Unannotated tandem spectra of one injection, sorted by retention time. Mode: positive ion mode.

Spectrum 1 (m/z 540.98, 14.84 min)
541.08[4] 540.98[16] 523.94[6] 328.53[23] 327.53[100] 283.46[6] 267.42[12] 249.40[10] 239.39[5] 197.39[5] 191.30[5] 177.29[21] 173.55[5] 173.54[5] 146.85[4] 134.22[8] 133.22[85] 121.22[6] 90.15[5] 89.15[79]

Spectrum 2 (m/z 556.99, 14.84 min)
556.99[24] 540.96[7] 539.95[6] 372.60[23] 371.60[84] 327.53[9] 283.46[8] 227.39[8] 221.36[8] 209.36[22] 177.29[26] 173.54[19] 149.28[6] 133.22[88] 130.22[12] 127.24[7] 109.21[16] 89.15[100] 87.13[5]

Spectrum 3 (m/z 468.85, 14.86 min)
468.85[5] 451.81[11] 284.46[13] 283.46[100] 279.55[11] 239.39[11] 177.29[15] 173.54[16] 173.29[10] 155.26[6] 133.22[47] 130.22[6] 127.24[12] 109.21[17] 89.15[53]

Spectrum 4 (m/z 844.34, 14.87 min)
844.34[100] 809.33[51] 808.32[48] 552.83[4] 551.83[6] 498.81[14] 497.80[24] 334.54[2] 333.53[10] 313.58[5] 173.55[11] 173.54[7] 93.93[3] 93.92[3] 93.82[3]

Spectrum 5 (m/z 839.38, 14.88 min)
839.39[13] 742.18[5] 724.15[8] 686.09[13] 643.10[71] 642.09[61] 542.91[8] 541.90[12] 497.80[13] 468.84[11] 467.84[18] 404.63[6] 403.62[24] 385.60[7] 314.59[31] 313.58[100] 311.49[5] 303.44[8] 293.50[6] 275.47[6] 247.35[8] 239.47[6] 229.37[8] 173.55[14] 173.54[9] 155.26[6] 109.21[8]

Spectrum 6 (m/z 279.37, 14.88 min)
279.49[1] 279.37[100] 219.27[30] 201.25[11] 173.54[4]

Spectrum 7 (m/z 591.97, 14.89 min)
592.08[6] 591.97[100] 591.92[2] 521.10[2] 416.61[2] 336.66[2] 335.48[4] 313.58[4] 280.40[2] 279.40[7] 182.86[2] 173.54[17] 130.84[2] 127.20[1] 110.84[1] 109.21[2] 95.18[2] 92.49[1] 89.15[2] 84.73[2] 84.34[1]

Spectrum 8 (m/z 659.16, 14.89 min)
609.10[10] 608.09[19] 591.07[12] 590.07[26] 508.91[20] 507.91[49] 468.84[30] 467.84[72] 411.75[7] 369.63[8] 351.60[13] 314.59[18] 313.58[100] 295.52[6] 277.49[11] 269.44[14] 229.37[31] 227.35[13] 173.55[28] 173.54[11] 173.29[8] 155.26[7] 109.21[13] 95.18[10] 81.15[9]

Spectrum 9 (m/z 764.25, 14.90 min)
764.25[100] 630.52[2] 509.78[5] 498.23[2] 496.79[6] 495.78[20] 484.85[7] 483.85[4] 314.59[4] 313.58[7] 305.06[2] 291.48[4] 280.47[2] 276.11[2] 252.64[2] 246.38[2] 245.38[5] 227.35[5] 225.37[2] 173.54[3] 146.86[2] 146.85[3] 133.14[2] 127.17[2] 125.01[2] 109.21[2] 84.92[2] 84.92[2]

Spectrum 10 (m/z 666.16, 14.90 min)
666.16[100] 649.31[2] 610.00[2] 553.89[2] 497.77[3] 441.65[1] 409.66[3] 353.58[9] 337.59[2] 313.58[2] 311.60[2] 283.54[2] 224.07[1] 213.00[1] 175.70[1] 173.55[13] 173.54[3] 135.21[2] 119.20[2] 106.99[1] 95.18[1] 94.76[1] 80.00[1]

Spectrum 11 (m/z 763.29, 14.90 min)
705.08[10] 686.88[9] 548.97[9] 509.78[23] 495.78[100] 484.85[28] 483.85[96] 314.59[17] 313.58[54] 306.13[8] 291.48[27] 254.33[7] 245.38[57] 227.35[59] 208.81[9] 193.68[7] 189.30[14] 180.96[7] 179.15[7] 173.56[9] 173.55[52] 173.53[14] 173.52[9] 171.27[7] 170.23[7] 129.18[9] 84.92[17] 84.92[12]

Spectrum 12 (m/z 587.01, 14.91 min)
554.96[17] 553.96[44] 540.93[8] 539.93[17] 316.50[7] 315.49[32] 314.59[23] 313.58[100] 283.54[6] 283.43[9] 227.35[23] 209.32[10] 191.30[16] 181.30[14] 173.54[29] 163.27[13] 135.25[5] 109.21[5] 95.18[7] 81.15[6]

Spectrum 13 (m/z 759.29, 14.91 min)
643.13[8] 631.77[9] 596.83[9] 563.01[52] 562.01[100] 530.45[11] 482.86[25] 471.81[8] 458.94[9] 325.56[27] 313.58[9] 312.57[10] 311.57[64] 307.06[7] 259.04[7] 251.45[14] 249.81[7] 234.40[8] 232.55[8] 223.43[8] 208.90[7] 191.44[7] 186.60[7] 173.54[87] 170.29[7] 155.26[14] 141.27[10] 97.20[7]

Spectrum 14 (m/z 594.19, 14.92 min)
594.19[47] 594.11[6] 593.99[78] 355.72[6] 338.68[15] 328.67[10] 327.66[32] 313.58[5] 311.62[25] 310.62[100] 309.63[34] 299.60[5] 282.56[17] 281.41[11] 279.51[5] 173.55[39] 173.54[10] 95.18[5] 81.15[5]

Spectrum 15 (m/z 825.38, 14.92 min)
825.35[18] 629.10[24] 628.10[27] 593.09[9] 569.86[19] 497.80[60] 390.64[16] 389.63[20] 351.56[50] 325.60[14] 318.78[8] 314.59[33] 313.58[100] 279.51[8] 222.07[8] 213.48[8] 187.78[8] 173.58[7] 173.55[15] 173.54[48] 166.41[7] 163.09[9] 150.29[7] 148.09[7] 123.24[7] 109.09[5] 91.82[11] 91.82[12]

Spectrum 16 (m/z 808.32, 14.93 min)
808.33[100] 614.45[4] 571.70[3] 561.68[4] 551.83[4] 515.32[3] 497.80[7] 376.21[3] 333.53[7] 326.64[3] 319.30[3] 314.59[4] 313.58[12] 293.97[4] 280.95[4] 259.41[4] 220.06[4] 187.12[3] 179.18[3] 173.55[7] 167.02[3] 162.37[3] 141.65[3] 131.73[3] 127.54[3] 127.09[3] 126.53[2] 113.46[2]

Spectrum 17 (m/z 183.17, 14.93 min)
183.37[5] 173.55[13] 173.54[16] 155.14[5] 142.12[76] 129.09[5] 119.09[100] 114.08[28] 101.06[28] 73.01[5] 59.99[31] 57.00[7]

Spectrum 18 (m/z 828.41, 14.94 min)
828.40[100] 581.10[5] 571.91[6] 539.02[6] 497.80[20] 353.62[8] 313.58[7] 196.52[4] 173.55[13] 173.54[42] 159.93[5] 149.24[4] 141.23[3] 135.42[3] 134.15[3] 132.65[4] 128.57[3] 126.06[4] 125.84[4] 124.81[4] 123.57[3] 118.74[3] 107.63[3] 103.95[3] 102.35[3] 95.06[3] 90.06[2]

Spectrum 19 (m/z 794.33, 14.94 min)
499.81[16] 497.80[14] 399.15[11] 369.65[11] 337.32[10] 328.80[12] 173.55[23] 173.54[100] 173.53[13] 173.24[9] 158.61[10] 149.78[9] 140.92[7] 138.27[8] 134.15[9] 132.82[7] 115.80[7] 113.57[7] 110.56[7] 110.07[7] 109.29[7] 108.64[7] 108.18[6] 92.06[5] 91.85[5] 88.48[5]

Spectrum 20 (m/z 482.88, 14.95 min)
482.88[6] 465.84[7] 284.46[13] 283.46[100] 239.39[4] 177.29[13] 173.55[10] 133.22[43] 130.22[5] 89.15[57]

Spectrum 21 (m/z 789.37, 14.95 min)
749.24[20] 593.09[62] 592.09[100] 354.62[5] 353.62[20] 314.59[14] 313.58[62] 280.51[4] 279.51[16] 261.48[5] 173.54[7] 153.28[9]

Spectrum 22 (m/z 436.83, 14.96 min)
436.77[8] 420.79[17] 419.79[83] 286.57[5] 285.56[33] 227.46[24] 175.31[6] 173.55[14] 169.36[7] 117.21[28] 113.24[9] 99.22[11] 97.20[7] 89.15[7] 86.19[5] 85.19[87] 72.16[4] 71.16[100]

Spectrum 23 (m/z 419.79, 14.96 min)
419.79[6] 285.56[13] 227.46[11] 173.54[16] 117.21[13] 113.24[6] 99.22[8] 97.20[6] 89.15[7] 85.19[74] 71.16[100]

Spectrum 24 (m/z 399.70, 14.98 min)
399.74[6] 399.70[100] 399.67[9] 315.38[3] 255.19[4] 216.04[3] 200.79[4] 186.58[4] 173.54[22] 165.06[4] 146.03[3] 139.65[4] 117.24[4] 80.69[3] 71.39[3] 67.46[3]

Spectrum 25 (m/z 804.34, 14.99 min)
608.10[7] 607.08[6] 414.68[38] 413.68[100] 313.58[15] 301.44[6] 277.49[5] 173.54[24]

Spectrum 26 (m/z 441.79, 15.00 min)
441.79[100] 254.68[2] 240.39[2] 210.01[2] 173.54[30] 167.85[2] 166.76[2] 165.70[2] 154.27[2] 150.28[2] 134.77[2] 133.22[3] 117.44[2] 107.41[2] 89.15[2]

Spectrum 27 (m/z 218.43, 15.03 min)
218.43[100] 200.40[7] 173.55[9] 173.54[13] 173.53[2] 171.58[3] 117.06[2] 112.88[2] 106.19[10] 102.19[6] 88.16[13] 70.88[2] 70.13[7] 58.94[2] 57.13[3] 57.12[2]

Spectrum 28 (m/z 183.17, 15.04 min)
183.19[8] 155.14[14] 142.12[100] 119.09[38] 114.08[13] 59.99[21]

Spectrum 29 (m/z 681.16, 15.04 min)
665.12[45] 664.11[70] 609.00[26] 607.99[52] 552.88[24] 551.88[56] 496.76[37] 495.76[100] 440.64[12] 439.64[38] 383.52[9]

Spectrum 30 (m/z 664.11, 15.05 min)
664.11[34] 609.00[21] 607.99[45] 552.88[20] 551.88[52] 496.76[33] 495.76[100] 440.64[14] 439.64[48] 383.52[16]

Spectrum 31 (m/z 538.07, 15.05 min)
538.07[35] 300.61[8] 299.60[36] 283.56[23] 282.56[100] 281.57[35]

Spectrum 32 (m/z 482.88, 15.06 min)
482.88[6] 465.84[6] 284.46[13] 283.46[100] 239.39[4] 195.32[5] 177.29[16] 173.54[8] 133.22[50] 130.22[6] 89.15[54]

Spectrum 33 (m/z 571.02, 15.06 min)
571.02[25] 553.98[5] 372.60[22] 371.60[89] 327.53[4] 283.51[5] 283.46[6] 221.36[5] 177.29[23] 173.55[8] 173.54[12] 133.22[86] 90.15[5] 89.15[100]

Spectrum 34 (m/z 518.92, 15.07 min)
484.85[48] 483.85[100] 314.59[24] 313.58[84] 246.39[7] 245.38[44] 213.32[14] 189.30[18] 175.27[4] 173.55[7] 173.54[5] 171.27[4] 157.24[11] 139.21[8] 111.19[10] 95.18[6] 83.17[10] 71.16[6]

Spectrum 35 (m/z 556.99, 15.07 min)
556.99[34] 539.95[5] 372.60[25] 371.60[100] 327.53[8] 227.39[8] 210.36[6] 209.36[25] 191.33[6] 177.29[26] 173.54[8] 149.28[7] 146.86[5] 146.85[5] 134.22[7] 133.22[80] 130.22[5] 127.24[8] 109.21[13] 89.15[85]

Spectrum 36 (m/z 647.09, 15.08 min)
647.12[19] 630.05[5] 613.03[8] 612.13[5] 612.02[33] 595.11[7] 594.10[11] 468.84[25] 467.84[81] 456.89[19] 439.87[12] 438.87[27] 374.56[9] 373.56[31] 355.64[5] 314.59[16] 313.58[100] 283.54[6] 266.55[5] 229.37[17] 173.54[46] 173.29[10] 155.26[10] 109.21[19] 95.18[12] 89.15[7] 83.17[5] 81.15[7]

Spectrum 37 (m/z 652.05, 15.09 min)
652.16[49] 652.05[100] 618.05[3] 390.51[3] 339.59[4] 323.60[15] 313.58[6] 223.90[3] 178.29[3] 173.56[4] 173.55[20] 173.54[11] 161.24[3] 109.21[4] 101.98[3] 95.18[3] 82.31[4]

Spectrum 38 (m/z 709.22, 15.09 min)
709.22[17] 666.12[4] 665.12[62] 664.12[96] 610.00[4] 609.00[30] 608.00[66] 552.88[31] 551.88[68] 496.76[43] 495.76[100] 440.65[10] 439.64[39] 383.52[7] 173.54[16]

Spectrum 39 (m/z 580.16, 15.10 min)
580.16[77] 579.84[38] 552.82[8] 536.81[51] 535.80[16] 508.78[7] 504.75[70] 503.74[29] 421.65[5] 342.70[20] 341.69[54] 325.65[17] 324.67[25] 324.65[56] 324.61[7] 323.66[100] 314.64[10] 313.63[40] 311.62[18] 310.62[87] 297.59[16] 296.61[19] 296.59[66] 295.60[73] 283.56[11] 282.56[67] 173.55[7] 173.54[36]

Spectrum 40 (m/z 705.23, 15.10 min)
688.21[9] 666.13[13] 665.12[30] 664.12[43] 610.01[6] 609.00[24] 608.00[28] 552.88[26] 551.88[31] 531.03[16] 530.03[60] 529.03[15] 513.01[23] 512.00[100] 511.00[21] 497.77[7] 496.76[33] 495.76[48] 493.97[7] 440.65[11] 439.64[17] 383.52[4] 285.58[12] 284.58[11] 267.55[10] 266.55[12] 244.47[7] 173.54[7]

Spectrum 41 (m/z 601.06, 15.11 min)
601.06[34] 561.07[7] 560.07[13] 453.81[8] 416.67[17] 415.67[73] 371.60[9] 344.39[4] 327.53[6] 313.58[15] 309.59[16] 283.46[4] 280.95[4] 221.36[9] 177.29[31] 173.54[30] 173.53[8] 151.15[5] 134.22[7] 133.22[99] 131.20[5] 126.15[4] 111.23[5] 95.18[9] 89.15[100] 87.13[8]

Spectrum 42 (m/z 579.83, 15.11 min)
580.16[43] 579.84[100] 552.82[2] 551.81[5] 536.81[11] 535.80[28] 507.78[3] 505.72[2] 504.75[25] 503.74[52] 475.72[3] 422.66[2] 421.65[3] 420.65[2] 341.69[24] 324.65[19] 324.61[3] 323.66[37] 313.63[16] 310.62[27] 296.59[22] 295.60[29] 282.56[22] 173.55[4] 173.54[11]

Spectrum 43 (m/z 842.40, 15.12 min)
842.39[100] 665.29[2] 590.07[4] 586.91[4] 585.91[7] 585.86[4] 527.89[4] 498.81[10] 497.80[23] 487.74[2] 399.90[2] 396.46[2] 368.61[3] 368.58[2] 367.61[11] 367.57[8] 314.59[5] 313.58[21] 229.37[2] 195.01[2] 173.54[24] 171.64[2] 153.59[2] 95.18[2] 93.71[2] 93.71[3] 93.60[3] 93.60[2]

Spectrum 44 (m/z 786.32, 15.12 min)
786.32[100] 590.07[2] 529.82[3] 498.81[3] 497.80[16] 313.58[4] 311.53[3] 286.20[2] 265.41[2] 238.42[2] 197.84[2] 173.54[4] 152.49[2] 146.87[2] 146.86[1] 146.85[2] 146.84[2] 146.83[2] 139.36[2] 130.45[2] 124.21[2] 117.71[2] 114.02[2] 112.87[1] 110.14[1] 110.07[1] 107.19[1] 87.37[2]

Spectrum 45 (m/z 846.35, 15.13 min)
846.35[65] 811.35[45] 810.34[39] 711.16[11] 710.15[16] 696.12[7] 671.09[11] 670.09[11] 498.81[9] 497.80[26] 372.67[5] 364.63[5] 355.32[5] 322.96[5] 313.58[9] 261.44[6] 219.85[5] 173.54[100] 141.69[4]

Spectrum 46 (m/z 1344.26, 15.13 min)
1289.86[9] 1059.25[8] 800.56[8] 665.12[10] 610.01[8] 609.00[8] 553.88[10] 496.76[14] 440.31[7] 173.57[8] 173.57[10] 173.56[14] 173.54[100] 173.53[21] 173.52[9] 173.51[6] 173.50[7] 173.46[7] 166.05[7] 151.53[6] 144.57[6] 129.52[5] 122.11[5]

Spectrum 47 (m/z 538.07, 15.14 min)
521.96[8] 329.63[5] 300.61[28] 299.60[25] 284.57[10] 283.56[100] 282.58[28] 282.56[71] 281.57[27] 271.53[11] 173.55[17] 173.54[14] 103.18[7] 85.19[8] 71.16[8]

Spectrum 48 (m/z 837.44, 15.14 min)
710.59[8] 702.99[9] 688.28[8] 686.75[7] 623.13[9] 609.10[10] 591.07[17] 590.07[10] 508.91[20] 507.91[18] 497.80[14] 468.84[23] 467.84[53] 399.43[8] 373.56[7] 314.59[30] 313.58[82] 238.23[7] 229.37[13] 198.20[7] 173.54[100] 147.02[6] 139.45[5] 135.97[6] 133.63[5] 119.82[5] 109.21[6] 99.39[5]

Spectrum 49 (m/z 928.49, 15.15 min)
928.49[100] 758.41[18] 691.66[19] 654.58[19] 559.08[17] 419.41[22] 378.14[16] 361.38[18] 356.42[27] 334.22[17] 330.93[22] 324.04[20] 316.00[16] 303.72[16] 253.76[17] 231.02[16] 206.87[17] 205.10[15] 190.38[15] 178.82[15] 173.54[32] 146.87[16] 146.86[18] 146.85[26] 146.84[21] 144.49[16] 142.65[15] 134.80[16]

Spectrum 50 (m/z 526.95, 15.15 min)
526.95[17] 509.91[5] 328.53[22] 327.53[100] 283.46[5] 239.39[4] 221.36[5] 177.29[20] 173.54[14] 134.22[4] 133.22[79] 130.21[7] 89.15[77]

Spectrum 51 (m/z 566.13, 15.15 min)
566.13[59] 565.97[5] 328.67[10] 327.66[27] 311.62[24] 310.62[94] 309.63[30] 300.61[7] 299.60[32] 283.56[21] 282.56[100] 281.57[30] 173.54[8]

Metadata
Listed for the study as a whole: Synechococcus, environmental samples
Acquired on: Orbitrap ID-X
Extract: PPL solid-phase extraction
Method: Orbitrap ID-X, positive mode, MS2
Material: algal extract
Dataset: DOM Interlab-LCMS 2021 - lab13
Keywords: DOM, Interlab study
